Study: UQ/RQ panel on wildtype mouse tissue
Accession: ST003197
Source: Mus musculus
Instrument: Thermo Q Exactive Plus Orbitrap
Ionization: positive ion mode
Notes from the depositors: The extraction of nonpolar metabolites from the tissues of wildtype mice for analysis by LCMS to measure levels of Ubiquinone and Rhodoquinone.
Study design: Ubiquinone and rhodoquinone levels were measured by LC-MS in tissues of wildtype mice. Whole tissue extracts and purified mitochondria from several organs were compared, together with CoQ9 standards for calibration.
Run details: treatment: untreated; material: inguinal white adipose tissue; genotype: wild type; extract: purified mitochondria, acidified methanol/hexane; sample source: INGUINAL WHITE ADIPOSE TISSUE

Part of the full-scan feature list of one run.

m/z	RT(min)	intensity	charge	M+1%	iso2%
639.7	5.44	4.1e4	-	-	-
667.7	5.44	1.8e4	-	-	-
754.6	5.44	1.4e4	-	-	-
973.7	5.45	6.2e4	1	68	-
700.6	5.45	5.3e4	1	45	-
854.7	5.45	3.3e4	-	-	-
608.6	5.45	2.9e4	1	30	-
738.6	5.45	2.5e4	-	-	-
694.7	5.45	2.1e4	-	-	-
623.5	5.45	1.5e4	-	-	-
686.4	5.46	7.6e4	-	-	-
614.6	5.46	6.3e4	-	-	-
989.7	5.46	6.1e4	1	57	-
617.5	5.46	6.0e4	-	-	-
634.6	5.46	4.5e4	1	45	27
688.5	5.46	3.5e4	-	-	-
956.8	5.46	2.4e4	1	97	-
619.5	5.46	2.2e4	-	-	-
683.6	5.46	1.7e4	-	-	-
632.6	5.47	9.6e4	1	56	-
630.6	5.47	3.3e4	-	-	-
977.7	5.47	3.2e4	1	66	-
721.6	5.48	6.7e4	-	-	-
738.5	5.48	2.9e4	-	-	-
960.8	5.48	2.6e4	-	-	-
720.7	5.48	1.9e4	-	-	-
799.7	5.48	1.4e4	-	-	-
931.7	5.49	5.3e4	-	-	-
981.7	5.49	4.5e4	1	59	-
959.8	5.49	1.9e4	-	-	-
954.8	5.50	4.4e4	-	-	-
647.5	5.50	3.3e4	-	-	-
956.8	5.50	2.2e4	-	-	-
639.7	5.50	2.2e4	-	-	-
680.7	5.50	1.5e4	-	-	-
804.7	5.50	1.4e4	-	-	-
703.4	5.51	5.4e4	-	-	-
972.8	5.51	5.3e4	-	-	-
655.5	5.51	4.9e4	1	67	30
668.6	5.51	1.9e4	-	-	-
604.6	5.52	5.5e4	-	-	-
934.8	5.52	5.2e4	-	-	-
852.8	5.53	6.9e4	1	68	-
602.5	5.53	5.5e4	-	-	-
834.7	5.53	1.6e4	-	-	-
908.8	5.54	8.9e4	-	-	-
614.6	5.54	6.5e4	-	-	-
613.6	5.54	4.9e4	-	-	-
645.5	5.54	2.9e4	-	-	-
683.6	5.54	2.4e4	-	-	-
799.7	5.54	2.3e4	1	50	-
778.7	5.54	2.2e4	-	-	-
696.6	5.54	1.7e4	-	-	-
679.7	5.55	2.4e4	-	-	-
638.7	5.56	2.8e4	-	-	-
741.7	5.56	1.5e4	-	-	-
790.7	5.57	8.0e4	1	54	-
811.6	5.57	6.8e4	1	61	-
795.6	5.57	5.6e4	1	50	-
703.5	5.57	5.1e4	-	-	-
766.5	5.57	3.9e4	-	-	-
720.7	5.57	1.5e4	-	-	-
821.7	5.58	8.1e4	-	-	-
738.5	5.58	1.9e4	-	-	-
851.7	5.59	5.1e4	-	-	-
780.7	5.59	1.4e4	-	-	-
666.7	5.59	1.3e4	-	-	-
604.5	5.60	9.4e4	-	-	-
632.6	5.60	4.5e4	1	53	-
819.6	5.60	1.4e4	-	-	-
614.6	5.61	6.4e4	-	-	-
975.7	5.61	6.0e4	1	60	-
957.7	5.61	5.4e4	1	77	-
764.7	5.61	4.5e4	1	59	-
769.6	5.61	2.2e4	-	-	-
776.6	5.61	1.8e4	-	-	-
849.8	5.62	6.6e4	-	-	-
644.5	5.62	5.1e4	1	14	-
991.7	5.62	4.3e4	1	54	-
688.5	5.62	3.9e4	-	-	-
831.8	5.62	3.7e4	1	74	29
785.6	5.62	3.1e4	1	70	-
964.8	5.62	2.1e4	-	-	-
690.7	5.62	2.1e4	1	49	-
787.6	5.62	2.0e4	-	-	-
755.7	5.62	1.9e4	1	56	-
622.6	5.62	1.7e4	1	52	-
700.6	5.62	1.6e4	-	-	-
696.7	5.62	1.4e4	-	-	-
648.6	5.62	1.4e4	-	-	-
771.6	5.62	1.3e4	-	-	-
850.8	5.63	7.8e4	-	-	-
839.7	5.63	4.8e4	-	-	-
610.2	5.63	3.8e4	-	-	-
613.6	5.63	3.7e4	-	-	-
631.5	5.63	2.9e4	-	-	-
630.6	5.63	2.7e4	-	-	-
720.7	5.63	1.9e4	-	-	-
826.7	5.63	1.5e4	-	-	-
861.7	5.64	3.5e4	-	-	-
879.8	5.64	2.9e4	-	-	-
813.6	5.64	2.2e4	-	-	-
638.6	5.64	2.0e4	1	39	-
820.8	5.64	1.9e4	-	-	-
673.6	5.64	1.7e4	-	-	-
884.8	5.65	9.5e4	-	-	-
834.7	5.65	7.7e4	1	55	-
628.5	5.65	4.9e4	-	-	-
766.7	5.65	1.8e4	-	-	-
775.6	5.65	1.7e4	-	-	-
845.7	5.66	9.6e4	1	61	-
851.8	5.66	4.2e4	-	-	-
932.8	5.66	3.8e4	-	-	-
738.5	5.66	2.0e4	-	-	-
823.7	5.66	1.8e4	-	-	-
734.7	5.66	1.6e4	1	40	-
668.6	5.66	1.6e4	-	-	-
620.4	5.67	9.1e4	-	-	-
840.8	5.67	6.5e4	1	48	-
808.7	5.67	4.9e4	1	45	-
792.6	5.67	3.9e4	-	-	-
859.8	5.67	3.2e4	-	-	-
673.5	5.67	2.0e4	-	-	-
719.5	5.67	1.6e4	-	-	-
697.6	5.67	1.4e4	-	-	-
619.5	5.68	2.7e4	-	-	-
716.5	5.68	2.6e4	-	-	-
638.7	5.68	2.0e4	-	-	-
966.8	5.68	1.6e4	-	-	-
863.8	5.71	4.5e4	-	-	-
629.5	5.71	1.6e4	-	-	-
673.6	5.71	1.3e4	-	-	-
766.5	5.72	4.3e4	-	-	-
617.5	5.72	4.3e4	1	35	-
973.8	5.72	3.6e4	-	-	-
623.5	5.72	2.3e4	1	47	-
963.7	5.72	1.6e4	-	-	-
878.8	5.72	1.6e4	-	-	-
604.6	5.74	4.6e4	-	-	-
675.7	5.74	3.5e4	1	59	23
720.7	5.74	3.5e4	1	67	-
861.7	5.74	3.4e4	-	-	-
630.6	5.74	2.8e4	-	-	-
744.6	5.74	1.9e4	-	-	-
838.8	5.74	1.8e4	1	68	-
962.8	5.74	1.6e4	-	-	-
978.8	5.74	1.5e4	-	-	-
692.7	5.75	8.1e4	1	49	-
883.8	5.75	7.9e4	-	-	-
614.6	5.75	5.8e4	-	-	-
983.7	5.75	5.1e4	-	-	-
697.6	5.75	4.0e4	1	39	-
703.4	5.75	4.0e4	-	-	-
762.7	5.75	2.7e4	-	-	-
700.5	5.75	1.7e4	-	-	-
804.7	5.75	1.7e4	-	-	-
696.6	5.75	1.7e4	-	-	-
794.7	5.75	1.5e4	-	-	-
734.7	5.75	1.4e4	-	-	-
856.7	5.77	7.1e4	-	-	-
830.7	5.77	3.4e4	-	-	-
668.6	5.77	2.0e4	-	-	-
820.7	5.77	2.0e4	-	-	-
612.6	5.78	7.8e4	-	-	-
945.8	5.78	3.6e4	-	-	-
688.5	5.78	3.2e4	-	-	-
744.6	5.78	1.7e4	-	-	-
700.5	5.79	1.9e4	-	-	-
855.7	5.80	2.1e4	-	-	-
618.5	5.80	1.6e4	-	-	-
822.7	5.80	1.4e4	-	-	-
958.8	5.81	1.5e4	-	-	-
668.6	5.82	2.1e4	-	-	-
960.9	5.82	1.8e4	-	-	-
623.5	5.82	1.7e4	-	-	-
638.6	5.82	1.4e4	-	-	-
924.3	5.82	1.4e4	-	-	-
932.8	5.83	4.2e4	-	-	-
984.7	5.83	3.6e4	-	-	-
602.5	5.83	2.4e4	-	-	-
881.7	5.83	2.3e4	-	-	-
976.8	5.83	2.0e4	-	-	-
647.5	5.84	2.5e4	-	-	-
931.8	5.84	2.1e4	-	-	-
632.6	5.85	2.5e4	-	-	-
638.7	5.85	1.6e4	1	41	-
656.5	5.85	1.6e4	-	-	-
665.6	5.85	1.4e4	-	-	-
818.7	5.86	7.3e4	-	-	-
956.7	5.86	1.9e4	-	-	-
636.7	5.86	1.7e4	1	56	-
775.6	5.86	1.5e4	-	-	-
934.8	5.87	3.5e4	-	-	-
611.6	5.87	1.4e4	-	-	-
824.7	5.88	4.7e4	-	-	-
908.8	5.88	4.5e4	-	-	-
766.5	5.88	4.2e4	-	-	-
704.5	5.88	2.1e4	-	-	-
771.6	5.88	1.5e4	-	-	-
620.4	5.89	9.8e4	1	27	15
